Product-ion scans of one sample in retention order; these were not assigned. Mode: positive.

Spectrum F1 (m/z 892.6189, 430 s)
133.082 [367];
142.160 [338];
143.105 [338];
161.123 [294];
193.094 [294];
211.065 [353];
224.161 [367];
253.167 [323];
273.189 [294];
359.238 [353];
407.359 [338];
421.202 [309];
567.399 [323];
571.337 [323];
754.523 [309];
857.562 [309];
875.623 [984];
876.626 [999]

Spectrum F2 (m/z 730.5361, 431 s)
115.110 [763];
142.939 [400];
173.151 [727];
209.068 [472];
210.987 [436];
212.120 [400];
231.190 [654];
253.182 [636];
278.246 [436];
337.101 [999];
359.245 [454];
365.140 [509];
367.281 [672];
420.268 [491];
526.727 [509];
677.469 [545];
713.540 [418];
714.542 [491]

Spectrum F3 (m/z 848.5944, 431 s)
103.056 [148];
117.089 [177];
123.040 [148];
125.126 [189];
133.085 [361];
173.128 [160];
177.109 [355];
265.161 [201];
285.270 [242];
298.919 [154];
373.330 [160];
469.815 [165];
515.335 [225];
595.352 [183];
631.118 [171];
831.602 [999];
832.604 [591];
845.532 [195]

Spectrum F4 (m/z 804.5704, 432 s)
133.085 [335];
175.093 [166];
265.161 [170];
285.276 [144];
293.178 [302];
294.187 [144];
311.185 [450];
312.191 [247];
338.098 [162];
353.210 [125];
373.339 [155];
479.343 [140];
547.397 [402];
548.407 [140];
567.437 [225];
787.573 [999];
788.583 [369];
789.587 [243]

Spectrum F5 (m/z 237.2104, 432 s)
95.083 [337];
97.099 [139];
107.084 [197];
109.098 [186];
111.118 [139];
123.116 [482];
135.113 [459];
137.133 [168];
149.130 [261];
153.128 [134];
163.073 [372];
163.145 [232];
165.162 [145];
177.161 [250];
219.208 [999];
220.211 [354];
231.292 [151];
234.125 [139]

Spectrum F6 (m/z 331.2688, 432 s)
95.085 [39];
105.032 [180];
109.100 [140];
111.114 [47];
123.116 [93];
137.131 [96];
149.059 [649];
150.063 [121];
151.147 [49];
165.163 [43];
221.225 [72];
239.236 [357];
240.239 [93];
241.242 [39];
257.246 [165];
275.261 [43];
313.272 [999];
314.275 [217]

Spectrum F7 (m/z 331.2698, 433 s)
95.085 [95];
105.033 [232];
109.100 [158];
111.116 [88];
123.115 [208];
127.148 [56];
137.130 [59];
141.162 [52];
149.058 [999];
150.062 [86];
151.150 [62];
221.225 [144];
239.235 [684];
240.239 [167];
257.247 [179];
313.272 [979];
314.277 [353];
315.277 [71]

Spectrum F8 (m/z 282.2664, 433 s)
95.084 [258];
109.101 [232];
111.080 [191];
111.116 [213];
114.088 [176];
121.102 [174];
125.095 [170];
135.117 [189];
149.133 [180];
163.144 [240];
177.162 [232];
191.179 [234];
243.231 [902];
247.240 [999];
248.243 [292];
261.239 [320];
265.251 [769];
266.253 [219]

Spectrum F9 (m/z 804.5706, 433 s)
145.100 [252];
170.120 [263];
281.256 [284];
293.177 [631];
311.185 [379];
312.200 [305];
353.263 [463];
383.214 [326];
399.293 [284];
472.327 [305];
474.516 [273];
547.403 [694];
548.408 [263];
711.472 [263];
743.555 [337];
787.593 [999];
788.574 [452];
802.563 [263]

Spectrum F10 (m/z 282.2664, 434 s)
100.074 [179];
109.101 [202];
111.114 [238];
114.089 [210];
125.093 [208];
125.131 [167];
128.104 [183];
135.115 [210];
142.122 [220];
149.130 [232];
151.148 [181];
198.184 [165];
243.229 [999];
244.230 [177];
247.241 [412];
261.242 [281];
265.253 [616];
266.255 [257]

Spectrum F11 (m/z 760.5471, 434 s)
117.087 [164];
124.083 [120];
133.085 [389];
177.109 [169];
221.140 [225];
249.165 [160];
263.155 [128];
285.277 [245];
337.110 [156];
338.230 [108];
353.213 [112];
417.229 [112];
431.268 [132];
485.307 [132];
547.335 [160];
699.506 [112];
743.548 [999];
744.559 [505]

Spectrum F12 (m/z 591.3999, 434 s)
175.111 [46];
337.106 [44];
393.350 [32];
411.361 [999];
412.363 [347];
413.366 [75];
429.367 [126]

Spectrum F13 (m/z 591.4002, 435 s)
107.046 [96];
145.100 [55];
156.988 [55];
175.110 [55];
198.130 [57];
205.196 [65];
226.968 [55];
251.123 [105];
251.177 [69];
279.122 [60];
299.057 [55];
383.207 [76];
411.357 [999];
412.362 [368];
429.372 [98];
431.376 [60];
492.253 [65];
589.409 [79]

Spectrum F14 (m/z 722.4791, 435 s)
93.070 [363];
233.177 [285];
246.114 [285];
251.042 [389];
268.086 [285];
284.077 [324];
290.235 [285];
300.154 [311];
359.049 [298];
365.130 [571];
367.221 [285];
381.106 [999];
406.380 [324];
462.287 [337];
553.556 [415];
702.535 [350];
718.549 [402];
719.552 [376]

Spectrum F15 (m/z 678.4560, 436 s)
337.103 [544];
338.102 [76];
365.134 [999];
366.138 [248];
367.142 [33];
557.849 [31];
675.529 [65];
676.490 [48]

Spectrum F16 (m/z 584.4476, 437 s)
177.109 [180];
221.136 [77];
283.170 [115];
285.272 [134];
309.188 [61];
328.196 [92];
329.300 [92];
331.314 [56];
365.138 [117];
371.228 [165];
372.231 [56];
408.704 [54];
523.410 [56];
567.446 [999];
568.443 [265];
569.448 [209];
581.358 [84];
582.370 [71]

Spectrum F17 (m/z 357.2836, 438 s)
101.038 [72];
105.031 [435];
111.115 [63];
122.097 [69];
132.102 [69];
141.982 [66];
157.991 [66];
163.074 [999];
165.165 [66];
191.179 [69];
212.181 [75];
247.079 [69];
315.184 [69];
317.188 [78];
339.288 [148];
340.287 [69];
341.260 [66];
355.282 [81]

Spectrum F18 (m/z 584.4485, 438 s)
133.084 [189];
177.110 [157];
221.137 [154];
241.251 [54];
265.163 [52];
285.277 [166];
309.192 [43];
329.301 [172];
353.214 [58];
371.226 [193];
435.364 [31];
523.419 [31];
567.445 [999];
568.448 [380];
569.452 [78];
570.446 [33];
581.364 [68]

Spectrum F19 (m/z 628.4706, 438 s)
91.056 [127];
105.070 [118];
121.101 [118];
133.084 [170];
177.108 [226];
199.124 [141];
221.137 [160];
239.156 [118];
267.153 [287];
293.224 [118];
316.113 [132];
329.303 [179];
333.144 [132];
388.173 [118];
412.368 [188];
415.244 [156];
611.470 [999];
612.480 [174]

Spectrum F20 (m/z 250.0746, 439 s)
105.032 [51];
129.031 [32];
151.052 [42];
176.060 [229];
177.065 [58];
178.076 [50];
179.057 [37];
182.093 [32];
202.063 [82];
203.071 [289];
204.078 [254];
207.079 [47];
232.074 [999];
233.077 [247];
234.080 [36]

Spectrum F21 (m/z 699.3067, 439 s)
105.032 [119];
111.044 [42];
123.042 [44];
163.075 [35];
177.089 [536];
178.093 [86];
337.103 [999];
338.106 [244];
339.108 [31];
377.194 [297];
378.197 [70];
379.208 [36];
505.240 [31];
577.302 [83];
578.298 [35]

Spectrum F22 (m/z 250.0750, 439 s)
105.032 [92];
176.061 [112];
203.071 [109];
204.079 [168];
232.075 [999];
233.078 [197]

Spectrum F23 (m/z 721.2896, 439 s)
105.033 [514];
163.075 [357];
177.090 [439];
178.092 [96];
179.098 [96];
204.081 [130];
205.078 [143];
232.073 [396];
233.077 [196];
250.084 [999];
251.089 [86];
343.151 [155];
365.136 [480];
378.199 [246];
379.205 [164];
384.196 [121];
599.288 [109];
718.372 [109]

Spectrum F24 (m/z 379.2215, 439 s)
177.068 [75];
178.075 [35];
203.071 [125];
204.078 [141];
232.075 [218];
233.078 [62];
250.085 [999];
251.088 [165]

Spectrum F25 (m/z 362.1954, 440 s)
105.032 [332];
106.036 [37];
151.096 [30];
163.074 [999];
164.078 [93];
176.060 [68];
177.065 [54];
203.071 [84];
204.079 [107];
232.075 [320];
233.077 [58];
250.083 [370];
251.088 [60];
321.104 [36]

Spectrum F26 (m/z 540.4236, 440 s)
133.085 [167];
177.110 [175];
197.221 [92];
221.137 [142];
241.249 [99];
265.157 [70];
283.175 [56];
285.276 [140];
309.188 [80];
327.200 [245];
329.303 [89];
330.302 [61];
435.365 [65];
479.395 [83];
481.410 [64];
523.420 [999];
524.424 [330];
525.420 [91]

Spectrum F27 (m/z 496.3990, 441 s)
133.085 [154];
177.110 [179];
197.225 [34];
221.138 [86];
241.250 [33];
283.174 [232];
285.278 [158];
286.283 [63];
329.304 [122];
479.393 [999];
480.396 [301];
481.400 [44]

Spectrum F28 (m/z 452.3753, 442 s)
133.085 [198];
134.087 [49];
151.096 [42];
177.110 [80];
221.136 [48];
239.147 [353];
240.149 [55];
241.248 [39];
285.277 [98];
329.302 [52];
347.310 [31];
369.297 [33];
391.340 [31];
413.374 [30];
435.366 [999];
436.369 [289];
437.371 [49]

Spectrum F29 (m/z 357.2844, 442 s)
95.085 [80];
97.100 [69];
105.033 [341];
121.100 [67];
123.115 [74];
135.115 [112];
149.134 [80];
163.074 [999];
177.159 [82];
247.243 [195];
248.244 [132];
261.092 [57];
265.251 [526];
266.253 [103];
279.102 [59];
339.289 [223];
340.291 [147];
355.279 [88]

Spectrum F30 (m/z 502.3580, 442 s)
95.085 [851];
102.070 [814];
149.098 [888];
155.110 [925];
177.091 [851];
195.013 [814];
207.100 [814];
223.115 [925];
231.120 [888];
234.073 [777];
261.116 [925];
309.209 [814];
313.232 [925];
313.268 [999];
358.307 [888];
371.228 [814];
415.201 [777];
468.446 [851]

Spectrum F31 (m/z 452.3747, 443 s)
125.128 [33];
127.152 [33];
133.085 [248];
177.110 [112];
195.120 [43];
221.137 [77];
239.147 [271];
240.153 [43];
285.280 [147];
286.286 [33];
329.300 [83];
391.339 [42];
413.378 [37];
435.367 [999];
436.370 [240];
437.371 [98]

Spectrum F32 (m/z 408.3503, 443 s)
133.084 [191];
141.164 [34];
151.098 [31];
177.112 [81];
195.120 [496];
196.123 [78];
197.220 [38];
251.047 [35];
285.277 [63];
365.140 [36];
391.341 [999];
392.343 [339];
393.344 [38]

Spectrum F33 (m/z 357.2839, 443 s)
105.033 [504];
115.984 [67];
118.085 [109];
122.090 [70];
163.074 [999];
163.145 [97];
183.174 [75];
211.122 [72];
223.207 [81];
247.239 [167];
248.242 [78];
265.249 [292];
266.251 [120];
339.027 [78];
339.287 [287];
340.286 [86];
355.229 [67];
355.277 [122]

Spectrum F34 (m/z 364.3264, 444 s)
107.068 [61];
125.135 [39];
127.147 [60];
133.085 [206];
134.087 [50];
141.162 [50];
151.095 [999];
152.101 [84];
153.101 [72];
164.079 [52];
165.994 [42];
197.227 [159];
241.252 [50];
243.093 [39];
285.276 [47];
325.198 [42];
347.313 [531];
348.320 [95]

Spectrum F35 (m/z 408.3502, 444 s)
133.084 [190];
151.095 [108];
153.067 [52];
164.989 [46];
175.012 [46];
181.097 [50];
195.122 [340];
195.997 [58];
197.121 [70];
241.245 [62];
249.105 [46];
251.046 [256];
252.057 [64];
285.282 [76];
365.136 [108];
391.339 [999];
392.342 [200];
393.354 [120]

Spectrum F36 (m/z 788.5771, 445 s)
115.111 [307];
116.115 [376];
173.153 [999];
186.993 [196];
231.195 [512];
233.171 [307];
289.233 [615];
309.223 [205];
365.140 [282];
367.267 [256];
401.167 [231];
402.677 [231];
425.281 [273];
478.226 [213];
542.822 [222];
633.448 [205];
771.576 [324];
772.592 [256]

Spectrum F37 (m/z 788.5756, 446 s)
105.070 [241];
107.087 [222];
115.112 [398];
117.092 [259];
141.112 [241];
163.092 [231];
173.151 [583];
231.196 [999];
251.099 [231];
309.282 [352];
341.256 [213];
361.298 [222];
365.138 [315];
405.313 [425];
427.316 [213];
771.577 [444];
771.625 [527];
772.581 [277]

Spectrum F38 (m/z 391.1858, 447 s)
121.022 [87];
149.022 [116];
151.003 [74];
151.093 [81];
152.064 [94];
153.067 [71];
155.182 [65];
157.005 [65];
227.190 [78];
233.226 [78];
251.046 [999];
252.046 [359];
269.049 [65];
281.129 [65];
295.258 [100];
296.262 [65];
309.139 [78];
318.202 [71]

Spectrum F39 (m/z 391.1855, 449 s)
103.070 [38];
153.068 [57];
163.074 [40];
168.098 [40];
176.013 [40];
183.080 [40];
195.123 [38];
215.022 [109];
234.040 [38];
251.045 [999];
252.049 [122];
269.054 [59];
295.252 [38];
296.269 [38];
320.216 [36];
377.240 [42];
377.344 [43];
389.262 [42]

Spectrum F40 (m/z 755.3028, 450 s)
101.078 [78];
241.081 [71];
299.026 [78];
321.141 [78];
325.210 [71];
337.098 [107];
365.134 [999];
366.139 [394];
367.138 [133];
393.328 [71];
406.107 [78];
449.295 [71];
459.363 [78];
461.236 [71];
509.346 [78];
562.314 [71];
751.462 [74];
751.538 [74]

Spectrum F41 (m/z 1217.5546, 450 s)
173.095 [571];
177.091 [999];
201.110 [785];
203.054 [571];
223.153 [547];
247.136 [571];
251.171 [523];
296.142 [571];
322.690 [642];
344.175 [571];
441.218 [571];
516.185 [618];
641.317 [666];
695.353 [785];
1044.934 [547];
1167.164 [618];
1214.515 [571];
1214.640 [595]

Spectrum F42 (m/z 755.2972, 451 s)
105.032 [116];
142.115 [74];
182.956 [70];
276.839 [67];
283.261 [169];
291.202 [67];
311.289 [74];
324.009 [83];
337.105 [67];
337.170 [74];
338.098 [86];
365.136 [999];
366.142 [254];
366.760 [74];
367.134 [153];
417.196 [67];
498.532 [83];
533.354 [70]

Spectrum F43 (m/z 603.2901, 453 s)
142.936 [236];
217.118 [148];
219.162 [154];
239.083 [213];
261.104 [189];
303.224 [154];
315.230 [148];
315.985 [136];
319.291 [148];
346.210 [160];
365.133 [999];
366.140 [207];
368.862 [183];
408.149 [154];
483.360 [142];
526.381 [148];
592.384 [142];
601.400 [177]

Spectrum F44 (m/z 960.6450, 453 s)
117.091 [143];
127.071 [154];
137.058 [131];
145.096 [131];
207.206 [154];
247.248 [148];
273.034 [143];
309.278 [999];
310.279 [417];
313.207 [131];
362.103 [137];
412.321 [137];
423.289 [137];
469.367 [137];
477.309 [137];
603.309 [154];
943.657 [234];
944.665 [148]

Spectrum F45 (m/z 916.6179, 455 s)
111.084 [112];
133.082 [164];
179.141 [112];
196.128 [99];
200.166 [134];
209.082 [99];
210.138 [99];
225.117 [108];
238.949 [104];
309.275 [999];
310.278 [164];
365.133 [143];
454.949 [143];
455.282 [104];
603.317 [220];
789.974 [117];
899.635 [294];
901.637 [125]

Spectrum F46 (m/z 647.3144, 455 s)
105.035 [106];
149.056 [264];
161.095 [102];
191.140 [110];
215.889 [114];
337.100 [999];
338.104 [146];
363.299 [106];
365.131 [110];
396.370 [110];
525.321 [102];
527.385 [264];
528.388 [118];
543.386 [102];
575.420 [118];
636.579 [102];
643.384 [122];
644.519 [110]

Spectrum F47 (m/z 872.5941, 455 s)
132.983 [115];
135.121 [115];
171.096 [115];
209.139 [110];
226.046 [105];
239.094 [110];
259.183 [150];
277.209 [105];
309.276 [999];
310.280 [340];
365.136 [115];
420.308 [115];
443.205 [135];
529.238 [125];
841.452 [130];
855.609 [230];
857.612 [155];
858.219 [105]

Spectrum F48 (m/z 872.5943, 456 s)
105.054 [133];
209.056 [116];
251.121 [104];
307.149 [112];
309.278 [999];
310.281 [224];
337.101 [166];
401.290 [137];
414.977 [104];
441.348 [141];
523.300 [104];
527.251 [104];
569.261 [104];
595.329 [116];
701.952 [104];
710.278 [104];
855.598 [236];
856.603 [319]

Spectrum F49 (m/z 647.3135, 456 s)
119.083 [104];
141.084 [120];
239.090 [191];
247.148 [120];
268.155 [99];
305.142 [99];
307.156 [166];
337.102 [999];
338.108 [286];
365.136 [211];
366.146 [170];
455.256 [104];
527.392 [274];
528.398 [137];
635.381 [112];
636.945 [149];
644.518 [128];
645.787 [108]

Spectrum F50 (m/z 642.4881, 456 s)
123.126 [252];
221.137 [271];
299.295 [364];
315.127 [308];
325.155 [308];
337.105 [261];
341.774 [271];
342.270 [261];
365.137 [952];
366.138 [252];
415.256 [317];
527.392 [345];
545.397 [663];
546.397 [280];
625.422 [308];
625.486 [999];
626.492 [513];
627.484 [336]

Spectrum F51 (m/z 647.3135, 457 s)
142.937 [196];
237.070 [196];
239.084 [252];
250.117 [213];
310.150 [191];
313.203 [230];
337.106 [999];
338.108 [185];
371.219 [208];
372.200 [191];
379.315 [269];
380.320 [202];
439.355 [185];
523.359 [191];
527.390 [601];
567.443 [438];
602.417 [185];
625.440 [281]

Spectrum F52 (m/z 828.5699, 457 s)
109.101 [178];
115.110 [297];
173.153 [247];
174.156 [163];
231.192 [198];
236.131 [168];
269.168 [143];
289.233 [158];
309.276 [999];
310.280 [406];
318.319 [139];
324.227 [139];
333.243 [183];
366.137 [178];
379.326 [272];
811.583 [312];
825.490 [148];
825.952 [178]

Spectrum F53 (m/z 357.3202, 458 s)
105.032 [493];
109.099 [73];
121.101 [79];
125.095 [111];
137.130 [77];
151.147 [99];
153.130 [109];
161.130 [86];
163.074 [999];
163.147 [86];
181.155 [86];
192.181 [88];
205.191 [81];
206.196 [77];
303.302 [169];
321.315 [281];
322.322 [75];
355.275 [139]

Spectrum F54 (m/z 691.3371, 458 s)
195.059 [248];
239.087 [226];
309.128 [299];
337.099 [263];
365.139 [248];
432.303 [219];
493.352 [190];
571.419 [999];
572.421 [357];
573.399 [190];
589.421 [197];
590.436 [350];
612.462 [204];
612.538 [190];
675.389 [248];
676.400 [255];
678.403 [197];
689.423 [204]

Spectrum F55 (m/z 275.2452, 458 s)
97.098 [38];
103.073 [73];
117.090 [85];
131.104 [37];
135.118 [33];
137.129 [31];
145.120 [55];
173.153 [33];
181.158 [33];
257.246 [999];
258.250 [172]

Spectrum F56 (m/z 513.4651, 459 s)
109.096 [93];
123.116 [135];
125.135 [124];
127.145 [104];
177.087 [93];
221.226 [93];
239.116 [83];
239.235 [955];
240.239 [212];
257.247 [999];
258.248 [210];
263.162 [96];
275.256 [179];
276.261 [140];
283.169 [145];
347.211 [114];
510.345 [445];
511.344 [321]

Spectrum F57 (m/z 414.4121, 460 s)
91.082 [723];
99.872 [861];
105.101 [723];
115.110 [723];
175.194 [758];
227.201 [827];
234.169 [861];
239.196 [793];
260.262 [723];
266.273 [964];
271.290 [689];
284.143 [723];
299.306 [723];
328.191 [723];
349.205 [758];
377.332 [999];
393.461 [723];
412.427 [723]

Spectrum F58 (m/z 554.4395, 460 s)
133.127 [179];
221.204 [151];
239.238 [84];
257.323 [88];
265.249 [176];
267.083 [109];
327.299 [324];
331.319 [113];
332.296 [88];
337.206 [208];
343.426 [141];
425.408 [116];
432.345 [95];
471.526 [84];
493.563 [120];
537.606 [999];
538.608 [419];
552.633 [113]

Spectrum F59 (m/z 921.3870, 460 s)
105.099 [536];
123.120 [134];
177.202 [999];
178.206 [440];
195.221 [107];
337.317 [111];
377.432 [339];
378.438 [160];
399.428 [130];
545.578 [491];
546.579 [130];
566.307 [97];
578.670 [151];
599.660 [225];
799.895 [204];
800.897 [137];
918.047 [211];
919.054 [253]

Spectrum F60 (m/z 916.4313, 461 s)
105.098 [410];
111.113 [180];
123.121 [68];
177.201 [999];
178.207 [148];
183.213 [83];
201.237 [138];
255.323 [81];
377.433 [417];
378.441 [84];
545.578 [128];
577.663 [190];
578.667 [132];
599.658 [100];
705.793 [81];
777.890 [81];
799.888 [90];
900.013 [65]

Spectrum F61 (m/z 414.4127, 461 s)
126.952 [82];
160.208 [78];
163.181 [82];
178.202 [164];
185.228 [86];
257.289 [86];
273.211 [66];
345.930 [94];
369.423 [98];
377.679 [105];
380.658 [86];
384.446 [101];
396.671 [999];
397.677 [386];
398.676 [59];
412.348 [86]

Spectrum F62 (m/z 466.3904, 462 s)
117.128 [31];
133.126 [224];
151.142 [68];
158.133 [31];
177.169 [137];
210.176 [36];
221.211 [35];
239.222 [334];
239.268 [35];
361.444 [33];
383.448 [37];
405.480 [103];
421.473 [32];
449.167 [36];
449.524 [999];
450.528 [176];
451.527 [100];
452.529 [45]

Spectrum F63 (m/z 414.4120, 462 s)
95.117 [510];
117.135 [553];
163.131 [404];
173.144 [404];
187.085 [999];
225.036 [638];
235.238 [425];
255.253 [404];
329.265 [446];
357.382 [531];
411.429 [489];
411.492 [489];
412.453 [298];
412.493 [701]

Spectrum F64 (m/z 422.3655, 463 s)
125.129 [51];
133.084 [170];
177.112 [68];
195.121 [450];
196.124 [36];
211.239 [37];
251.045 [33];
299.296 [41];
361.329 [30];
365.126 [37];
405.355 [999];
406.359 [324];
407.362 [45]

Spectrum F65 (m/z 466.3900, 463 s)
117.065 [94];
121.101 [94];
133.085 [158];
137.091 [94];
151.089 [94];
177.112 [267];
181.004 [86];
211.242 [90];
229.144 [94];
239.147 [515];
255.262 [94];
299.293 [184];
343.315 [139];
405.354 [124];
406.304 [94];
448.374 [109];
449.381 [999];
450.385 [428]

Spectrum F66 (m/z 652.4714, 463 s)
109.100 [86];
125.093 [48];
133.102 [84];
227.127 [53];
233.089 [53];
266.169 [57];
309.277 [262];
319.124 [48];
321.270 [48];
337.103 [999];
338.105 [207];
425.333 [48];
468.343 [48];
503.342 [55];
573.405 [48];
635.480 [99];
637.474 [62];
650.413 [51]

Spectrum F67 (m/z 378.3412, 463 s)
107.068 [78];
127.145 [82];
133.086 [265];
146.991 [75];
149.055 [68];
151.094 [999];
152.101 [102];
199.004 [68];
210.193 [136];
255.211 [75];
299.294 [153];
300.291 [71];
337.100 [136];
338.109 [68];
348.734 [78];
361.327 [863];
362.334 [211];
363.344 [116]

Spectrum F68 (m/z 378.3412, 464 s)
107.069 [60];
111.116 [41];
125.158 [39];
133.086 [251];
143.103 [42];
151.095 [999];
152.098 [175];
153.158 [46];
211.240 [85];
255.269 [74];
267.263 [41];
299.297 [67];
336.176 [44];
337.097 [53];
339.183 [60];
361.329 [796];
362.330 [232];
363.339 [64]

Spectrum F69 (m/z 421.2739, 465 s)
121.105 [214];
145.097 [191];
151.090 [221];
171.137 [229];
173.128 [191];
195.120 [290];
205.193 [259];
211.148 [206];
251.047 [198];
339.285 [999];
341.293 [198];
355.333 [290];
383.325 [534];
384.334 [236];
401.334 [229];
405.350 [527];
419.275 [244];
419.305 [343]

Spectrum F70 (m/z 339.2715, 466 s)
109.098 [38];
111.113 [36];
130.998 [30];
135.110 [30];
185.003 [33];
221.226 [32];
255.087 [30];
321.199 [44];
337.102 [999];
337.212 [40]

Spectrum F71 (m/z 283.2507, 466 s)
97.117 [173];
111.134 [169];
121.120 [266];
125.115 [232];
135.139 [567];
139.134 [356];
149.156 [552];
153.152 [297];
163.174 [382];
167.170 [223];
177.193 [305];
181.188 [393];
191.211 [175];
195.205 [173];
209.224 [229];
247.283 [999];
248.286 [166];
265.297 [506]

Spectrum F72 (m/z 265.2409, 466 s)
93.086 [131];
95.101 [141];
97.117 [146];
98.997 [115];
121.120 [251];
123.136 [115];
125.115 [126];
125.155 [136];
129.152 [146];
135.138 [296];
137.153 [121];
139.171 [115];
149.158 [216];
151.171 [166];
153.151 [115];
205.233 [221];
247.281 [999];
248.283 [256]

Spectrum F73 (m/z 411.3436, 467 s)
107.094 [379];
117.086 [413];
119.104 [413];
125.152 [431];
143.105 [620];
145.123 [723];
147.144 [379];
155.115 [413];
160.148 [396];
161.156 [706];
165.194 [379];
251.091 [655];
286.302 [413];
311.272 [413];
315.249 [413];
369.299 [413];
396.487 [999];
409.378 [396]

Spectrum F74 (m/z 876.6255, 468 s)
117.109 [456];
131.090 [421];
225.189 [421];
243.109 [473];
283.308 [421];
285.203 [386];
301.175 [386];
337.162 [701];
373.306 [473];
421.156 [403];
463.389 [456];
481.348 [386];
485.147 [403];
531.473 [473];
565.443 [438];
705.043 [421];
859.785 [999];
860.777 [438]

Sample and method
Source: Homo sapiens
Mass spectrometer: maXis
Sample: material: skin swab
Study: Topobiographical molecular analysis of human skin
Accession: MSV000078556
